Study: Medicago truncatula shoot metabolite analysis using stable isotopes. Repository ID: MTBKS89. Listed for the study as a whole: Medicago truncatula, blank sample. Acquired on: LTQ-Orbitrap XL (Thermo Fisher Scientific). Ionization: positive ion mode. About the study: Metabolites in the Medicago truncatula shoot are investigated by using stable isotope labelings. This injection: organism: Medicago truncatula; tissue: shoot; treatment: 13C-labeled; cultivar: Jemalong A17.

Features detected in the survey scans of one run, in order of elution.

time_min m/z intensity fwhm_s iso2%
34.57 651.412 3.2e5 12 9
34.57 489.358 1.2e5 12 -
34.57 471.348 1.2e5 12 -
34.73 1176.711 1.8e5 12 97
34.73 1175.708 1.5e5 12 -
34.73 1174.705 1.2e5 10 -
34.81 334.354 1.6e5 9 -
34.81 333.351 1.5e5 9 -
34.81 332.348 1.3e5 9 -
35.04 102.034 2.9e5 49 -
35.08 747.360 2.6e5 9 12
35.08 782.397 2.4e5 24 -
35.12 668.363 1.6e5 12 -
35.12 667.359 1.4e5 12 -
35.12 666.356 1.4e5 12 -
35.16 1073.676 3.7e5 12 70
35.16 1072.673 3.4e5 14 -
35.16 1071.669 3.2e5 12 -
35.16 1070.666 2.5e5 14 -
35.16 669.366 1.7e5 12 -
35.16 1069.663 1.7e5 14 -
35.16 670.370 1.3e5 12 -
35.16 1068.659 1.3e5 12 -
35.28 765.371 1.2e5 12 -
35.32 982.650 3.5e5 12 75
35.32 981.647 3.5e5 12 -
35.32 980.643 2.8e5 12 -
35.32 941.513 2.5e5 12 18
35.32 979.640 2.1e5 12 -
35.32 978.637 1.6e5 12 -
35.55 782.397 2.2e5 12 16
35.59 765.371 1.5e5 12 -
35.82 223.064 2.4e5 17 -
35.94 1114.209 5.1e5 13 93
35.94 1113.206 3.4e5 13 -
35.94 1112.202 2.6e5 13 -
35.94 1111.199 1.5e5 13 -
36.11 123.746 2.5e5 17 -
36.15 124.191 3.4e5 9 -
36.15 228.196 2.7e5 19 -
